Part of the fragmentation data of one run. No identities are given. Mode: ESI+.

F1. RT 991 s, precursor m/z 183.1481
70.0541 50
86.0661 33
127.1281 116
138.1220 889
139.1100 54
155.1331 999
156.0830 75

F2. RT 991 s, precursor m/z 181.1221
70.0990 688
84.0340 50
109.9110 40
113.0140 46
114.0930 107
121.9140 29
123.1351 205
124.0540 118
125.1550 101
136.1800 203
138.0620 109
139.0330 141
148.9610 29
150.0911 60
151.0670 49
153.1280 999
153.9750 631
155.0560 105
163.0881 131
164.0791 97
165.0811 225
166.0160 89
175.0640 70
176.1921 126
176.9960 63

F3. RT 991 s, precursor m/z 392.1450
247.0070 63
262.2881 41
263.0421 853
264.0301 191
275.0131 36
277.0961 30
281.0190 111
283.0051 28
291.1151 999
292.0231 217
295.1110 36
309.1341 101
319.1011 28
330.1581 160
331.1451 52
335.0491 44
343.1671 26
345.2780 64
346.1610 299
347.1270 80
348.1051 162
349.3071 72
363.1720 74
364.2180 125
365.1301 35
373.1220 45
374.1671 193
375.1430 126

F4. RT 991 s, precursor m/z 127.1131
69.9731 154
84.0661 24
99.1311 999

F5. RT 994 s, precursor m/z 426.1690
261.0581 38
279.0690 26
280.2931 24
281.1291 24
308.1100 24
309.1381 306
310.1310 76
327.1181 140
328.1170 21
332.0990 50
333.2541 22
341.1190 67
351.3840 37
355.1221 27
362.0560 31
369.1281 39
377.4501 25
378.1580 999
379.1440 270
380.1801 439
381.1460 134
382.1091 31
397.1960 55
398.1230 104
399.0231 50
407.2490 68
408.1840 619
409.1360 203

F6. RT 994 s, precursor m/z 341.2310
194.1771 460
228.1191 102
313.1810 999
314.1181 55

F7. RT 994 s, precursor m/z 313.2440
194.0831 999
195.0231 82
196.1891 83
228.1071 108
257.0221 33
258.2370 20
267.2471 23
270.1251 21
285.1251 191
286.1010 132
286.9661 24
295.1311 30
296.1320 45

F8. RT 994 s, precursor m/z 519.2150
247.1080 54
280.9590 21
290.1121 46
291.1091 374
292.1021 76
308.1571 20
342.0760 140
343.0981 60
360.0561 20
388.0561 131
389.0591 40
390.0771 24
406.0811 62
472.4151 33
473.1760 999
474.1681 322
475.1741 43
476.1761 23
490.2561 21
491.1701 37
500.1911 48
501.2090 97
502.1681 38
503.0861 20

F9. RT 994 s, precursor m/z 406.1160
263.1041 102
291.0991 999
292.1331 195
309.0311 114
377.2081 57
378.0981 68
388.1041 190
389.0710 39

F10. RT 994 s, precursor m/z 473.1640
291.0630 42
342.0901 999
343.0911 395
360.1071 125
361.0660 46
430.1271 23
455.1880 26
456.0760 30

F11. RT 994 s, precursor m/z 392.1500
263.0760 837
264.0491 155
274.1461 86
275.1161 57
277.1561 41
281.1270 77
291.0901 999
292.0261 234
293.0261 38
295.1790 43
309.0881 100
320.1400 41
321.3260 36
330.1641 119
331.1521 45
332.0491 37
334.2961 37
345.1800 64
346.1631 310
347.1220 198
348.1521 129
349.1721 65
363.2501 170
364.1481 235
365.1571 110
373.2491 139
374.1581 235
375.1810 126

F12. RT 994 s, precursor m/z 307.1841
194.1240 804
194.9801 90
196.1190 32
223.1921 122
239.0970 20
279.1990 999
280.0970 91

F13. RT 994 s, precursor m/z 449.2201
143.1060 34
171.0851 173
205.0870 35
233.0660 48
279.1521 999
280.1631 214
290.1111 112
318.0960 913
319.0391 160
336.1470 285
337.1100 71
346.3961 37
403.2570 159
404.1360 57
431.1900 192
431.9720 67

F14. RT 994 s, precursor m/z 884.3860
583.5491 105
605.5920 70
606.3100 78
641.0950 74
697.3121 98
713.6340 70
722.2410 76
752.2061 99
753.4221 165
770.4150 81
771.3210 102
802.3630 85
820.1421 111
823.5240 72
826.2610 74
838.1431 74
839.1720 183
840.2720 142
841.3611 98
847.3450 77
849.2801 128
855.4421 95
856.4750 350
865.3101 449
866.4141 999
867.2701 475
868.4391 108
869.8490 75

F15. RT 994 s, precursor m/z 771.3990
422.1480 23
432.2110 26
443.2491 33
454.0131 45
466.0620 26
539.1620 29
544.9930 37
600.2470 33
601.4180 164
602.2900 82
606.0810 37
619.0800 29
625.2491 73
642.2941 64
643.2870 31
656.0671 40
658.6780 125
696.3660 25
699.0771 44
726.4780 66
728.4390 24
742.4161 71
743.3730 556
744.4430 171
752.4711 81
753.4020 999
754.3680 370
757.1400 34

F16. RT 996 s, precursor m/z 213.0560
167.0261 32
195.0681 999
195.9931 112

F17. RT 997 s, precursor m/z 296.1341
167.0651 145
183.1571 27
185.0061 24
195.0301 295
196.0590 50
213.0791 249
214.0900 22
226.0631 20
235.0660 30
237.2161 40
238.0601 62
239.1000 22
250.0591 999
251.0521 194
252.0691 469
253.1030 100
267.0511 150
268.0861 292
269.0321 114
277.0720 120
278.0891 324
279.0280 44
279.9800 44

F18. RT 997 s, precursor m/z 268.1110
138.0551 28
148.1021 21
167.0871 284
168.1281 70
185.0500 49
195.0641 865
196.0611 250
197.0551 27
199.0521 24
208.9941 22
211.0471 39
212.0781 24
213.1751 274
214.1771 39
222.1490 65
223.2441 64
224.0760 32
225.0010 31
226.0381 49
239.1321 129
240.1531 65
241.0341 53
249.1311 327
250.1420 999
251.0630 158

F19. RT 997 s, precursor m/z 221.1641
122.0841 902
123.0830 67
126.1491 33
136.0711 425
137.0031 30
153.0671 999
154.0790 119
165.1551 181
166.1540 31
167.0850 128
179.0231 33
192.0450 35
193.0991 90
194.0151 25
195.0151 33
203.0741 130
204.0820 53
206.1390 21

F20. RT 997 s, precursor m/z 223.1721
112.0961 39
122.1011 95
123.0020 64
136.0490 29
137.0601 21
153.0801 429
154.1111 94
155.1031 65
156.0601 41
167.1001 999
168.1020 175
177.2130 24
180.1980 22
181.1321 45
185.1101 41
194.2010 96
195.1051 481
196.1931 85
205.1261 128
206.0171 128
206.9771 50
213.0690 65

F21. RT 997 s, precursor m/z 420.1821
262.9971 69
278.1680 32
290.0391 33
291.0601 999
292.0660 229
293.0760 34
305.1001 33
308.0920 732
309.0460 343
309.9830 42
319.1821 68
358.1571 46
359.1670 32
361.1501 47
364.0481 252
365.0370 87
373.2190 111
374.1320 285
375.1591 141
377.2350 56
378.1391 40
391.2151 50
392.1891 209
393.1591 146
401.2431 115
402.1711 890
403.1681 289
404.2991 32

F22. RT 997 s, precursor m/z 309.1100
210.1390 22
253.1011 50
262.1370 28
263.2100 57
265.1400 31
279.2381 29
280.1100 155
281.1151 999
282.0351 108
290.2480 31
291.0760 583
292.1071 91
299.2251 34

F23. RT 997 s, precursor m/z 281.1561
158.9110 55
166.0820 86
168.0511 999
170.1040 54
182.1620 82
184.0030 33
194.1550 56
196.0590 37
197.1831 145
210.0740 28
211.1281 26
211.9300 32
213.0830 125
214.2670 26
220.0130 30
224.0770 72
225.0281 126
234.0770 53
234.9781 81
237.0850 130
240.0070 24
251.0901 80
252.2731 108
253.1361 946
262.1730 68
263.1141 165
264.0640 67
278.1660 43

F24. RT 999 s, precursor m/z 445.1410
236.0650 26
275.2280 28
289.9661 76
290.9510 31
297.9621 25
302.1281 290
303.1190 66
313.1811 59
329.1000 56
330.0571 999
331.0331 305
332.0831 25
341.1901 30
348.0691 29
398.3031 100
399.1560 126
400.0611 46
401.1711 42
401.9970 23
408.1571 24
415.1991 34
416.2050 78
417.1651 184
418.1400 48
426.2401 216
427.2050 140
428.0981 36
429.1520 97

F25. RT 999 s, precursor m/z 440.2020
261.1190 36
264.1171 24
278.2220 27
279.0301 21
281.1080 30
309.0771 182
310.0570 51
327.1400 91
328.1010 24
346.1880 36
392.1911 999
393.1910 301
394.2211 286
395.2361 106
396.1771 30
411.2211 50
412.1721 48
413.2001 36
421.2530 77
422.1850 560
423.1860 236

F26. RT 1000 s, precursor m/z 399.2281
226.1340 48
240.1941 332
241.1751 26
254.1461 334
255.1371 70
268.1600 507
282.2371 403
283.1941 178
335.1811 24
353.2000 999
354.1811 115
371.2001 358
372.1111 38
381.2101 80

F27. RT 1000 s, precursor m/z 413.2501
267.2101 71
290.1880 50
300.2090 112
309.2361 47
311.2231 168
312.2401 58
314.1631 85
323.2461 289
324.2211 73
327.0810 55
328.1360 50
335.1771 999
336.1630 191
345.1180 105
350.2821 60
353.2151 209
354.1241 78
365.2451 67
366.1160 82
368.2361 467
369.1691 124
377.1641 191
378.2281 56
384.2391 47
385.1831 57
394.2451 102
395.2101 299
396.2361 176

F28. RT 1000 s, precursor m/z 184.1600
91.0591 999
92.0390 28
105.0301 22
106.0621 29
117.0911 119
130.0681 66
141.1061 48
143.0371 78
155.0911 57
156.0531 28
157.0631 45
167.0611 436
168.0341 60
169.1001 141
170.0860 23

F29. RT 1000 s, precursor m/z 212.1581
94.1121 63
98.1201 64
105.1181 98
117.0851 61
129.0070 104
131.0450 63
145.0751 44
147.0411 159
152.1291 120
155.1431 139
155.9591 102
157.0041 120
165.1811 51
165.9881 92
167.1301 85
169.0420 222
170.0720 124
171.0750 320
178.9701 51
182.0800 72
183.0531 383
184.1521 999
185.0811 300
193.1081 183
194.0620 245
195.0331 169
196.1451 64
197.9581 57

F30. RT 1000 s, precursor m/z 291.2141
143.1291 61
159.0790 97
160.0850 58
177.1641 111
178.1601 873
193.1511 104
205.0621 98
206.1251 346
207.1621 105
208.0821 54
221.0591 68
222.1331 71
223.1481 200
228.1931 111
234.1540 61
235.1491 549
236.0910 97
245.1850 999
246.1691 752
247.0581 171
249.1511 165
250.0101 58
262.0591 158
263.1841 353
264.1511 385
272.1471 55
273.1841 443
274.1891 282

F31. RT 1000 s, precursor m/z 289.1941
148.0741 86
149.0901 45
176.1321 351
177.0680 55
178.1131 31
204.1041 676
205.0551 286
206.0671 35
217.9520 24
220.1291 23
221.1971 136
222.1001 36
233.0870 387
234.1111 85
244.2871 30
248.2361 25
255.9361 21
260.0951 77
261.1831 999
262.1511 253
271.1130 47
272.2361 55
272.9420 26

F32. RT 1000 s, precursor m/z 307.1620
148.1261 594
149.1211 52
176.0561 69
194.1010 32
195.1480 25
211.0161 26
222.0061 30
223.1171 32
226.1720 82
236.0430 36
237.0690 25
238.0300 66
239.2081 67
249.9941 21
251.1281 999
252.1251 45
261.1840 325
262.1611 77
263.1651 34
264.1441 22
264.9960 22
278.1360 51
279.1981 105
280.0621 27
288.2751 21
289.1880 133
290.1721 63
291.0500 45

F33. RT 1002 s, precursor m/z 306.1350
237.0821 999
238.0341 134
255.1110 124

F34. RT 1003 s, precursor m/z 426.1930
261.0651 31
281.1131 30
309.0900 294
310.0740 80
327.1391 110
328.1100 32
332.1471 56
362.1620 36
378.1600 999
379.1430 261
380.1530 458
381.1460 130
382.1160 31
397.2200 21
398.1341 51
407.4021 32
408.1490 493
409.1390 147

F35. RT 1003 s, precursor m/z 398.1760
251.0090 45
252.0441 33
257.1970 32
284.1911 63
285.0840 201
286.0611 74
293.0600 61
297.9011 61
299.2921 44
308.2081 80
309.0710 131
312.2610 92
313.1240 502
321.2230 69
324.0731 36
326.0941 480
327.0301 70
330.0101 37
337.1701 69
351.2641 60
352.1630 82
353.2401 102
354.1911 93
369.9751 148
371.1680 35
379.3221 92
380.1141 999
381.0981 339

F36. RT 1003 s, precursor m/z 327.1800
201.0540 23
228.1291 973
229.1411 155
230.9721 22
258.0811 23
282.2570 42
285.1460 20
299.0871 999
300.0751 202
307.7621 50
309.0260 301
310.1571 87

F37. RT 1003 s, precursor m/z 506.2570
171.1120 49
261.1470 41
290.1441 25
318.1501 501
319.0551 67
336.2460 68
402.4850 24
403.2140 550
404.1711 106
431.2110 999
432.1991 155
488.2501 56

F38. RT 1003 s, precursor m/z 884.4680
403.2690 20
454.2681 28
488.2251 29
556.3361 48
567.4041 35
573.3231 27
601.2710 79
669.3410 109
670.3230 26
686.4211 45
696.3461 28
697.3490 24
714.3521 196
715.4341 35
753.3260 127
771.4320 216
772.4091 58
782.4310 49
839.4321 55
855.7061 26
856.4781 620
857.5231 161
866.4711 999
867.4711 210
868.4171 34

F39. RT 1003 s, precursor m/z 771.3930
454.3451 30
488.2240 63
556.3491 53
573.4020 35
583.2891 21
601.3370 129
602.3091 30
640.3361 63
641.3831 28
642.3600 30
657.2631 44
658.3541 249
659.2710 58
726.3541 40
743.4100 473
744.3760 190
752.6810 24
753.3880 999
754.4200 420
755.3051 41

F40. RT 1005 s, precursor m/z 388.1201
247.1001 999
248.0580 193
275.1241 165
276.0550 39
291.0771 67
344.1371 69
360.1220 77
361.1371 20

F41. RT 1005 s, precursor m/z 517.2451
157.1341 191
175.0880 157
225.0380 99
263.0201 124
269.1581 190
325.1230 356
343.1051 999
343.9980 150
361.0980 234
373.1511 105
383.2731 149
386.9860 134
401.1320 250
420.1331 174
429.3081 215
441.1120 178
443.1360 161
459.1940 584
470.0191 121
471.2171 149
472.0891 179
482.3860 216
488.3181 325
489.1500 372
490.1571 338
498.3531 201
499.2010 862
500.2661 459

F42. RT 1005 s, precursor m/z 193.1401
69.0781 62
73.1040 68
81.0670 76
83.0060 35
87.0741 53
99.1011 553
115.0581 91
117.1030 530
129.0640 32
135.0581 25
145.1091 485
157.1021 471
175.1671 999
175.8680 25
188.1061 34

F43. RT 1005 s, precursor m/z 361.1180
150.0171 84
224.0880 187
225.1250 398
243.1140 114
269.1080 995
269.7760 33
270.8730 48
287.0981 999
291.0420 34
305.0001 62
317.1181 212
343.1360 99

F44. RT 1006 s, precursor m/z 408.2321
194.0671 27
261.0960 41
263.0200 37
277.1431 48
291.1240 999
292.1590 167
294.9750 40
296.2071 31
309.0560 84
310.1731 27
311.1430 34
323.1850 22
347.1431 22
352.0421 27
362.1591 272
363.1421 186
364.0290 30
365.2631 42
373.2980 24
378.1100 649
379.0981 293
380.1750 280
381.1150 112
390.1750 484
391.1981 134
392.0061 27

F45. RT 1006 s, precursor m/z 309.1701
251.1100 22
261.0450 52
279.0511 27
281.1750 999
282.1400 166
282.9881 20
291.1391 51
299.1201 104
300.1161 24

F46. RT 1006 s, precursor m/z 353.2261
206.0630 26
212.1380 21
239.2241 26
240.1131 508
241.0811 83
254.1541 241
255.1520 53
268.1551 999
269.0751 156
270.2191 22
282.0990 430
282.9730 66
285.1761 30
297.1030 77
307.2050 37
308.2331 148
309.2501 63
310.1671 36
324.1281 83
325.1960 369
326.1741 55
335.1660 90
336.1651 94
337.0871 22

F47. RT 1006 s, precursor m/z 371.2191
186.1211 115
192.2130 40
194.1551 106
195.1171 41
212.1581 999
213.1070 204
222.0510 47
226.1741 330
227.1020 50
230.1050 42
240.1521 202
241.1681 66
254.2090 40
256.0760 137
258.0620 65
281.0780 59
305.1140 47
307.2471 86
309.3580 38
325.1871 551
326.1530 231
327.2621 106
335.2721 130
336.3771 41
342.0890 45
344.1411 57
353.1941 546
354.2021 60

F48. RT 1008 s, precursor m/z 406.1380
263.0970 21
291.0970 212
309.0611 326
310.0621 31
360.1090 51
388.1311 999
389.1190 170

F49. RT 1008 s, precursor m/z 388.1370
247.0820 999
248.0351 161
274.9810 171
291.1481 69
344.1541 53
360.0981 95

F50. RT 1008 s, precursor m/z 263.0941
180.0691 148
190.1650 28
194.9220 26
205.0781 141
206.0910 999
207.1041 587
208.1040 60
217.1280 96
219.1060 23
221.0241 169
222.9640 52
231.9670 36
233.1130 42
234.0880 150
235.0951 548
236.0641 174
245.0930 54

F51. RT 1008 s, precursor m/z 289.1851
108.0470 32
131.1260 24
134.0890 58
148.0811 487
149.0721 361
154.1580 117
157.9721 33
160.1241 65
165.0740 72
176.1380 999
177.1251 101
193.1391 75
203.1520 39
204.1190 793
205.1331 622
206.2231 35
219.2051 57
221.1421 824
222.1380 72
231.0631 24
232.1490 59
233.1321 307
234.0990 41
247.2191 35
260.0091 25
261.2151 597
262.2020 52
271.1831 32

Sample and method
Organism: Trichophyton erinacei
Instrument: Orbitrap Fusion
Extract: HP-20 resin, acetone eluate
Medium: Sabouraud dextrose broth
Strain: IMI 101051
Material: culture broth extract
Study: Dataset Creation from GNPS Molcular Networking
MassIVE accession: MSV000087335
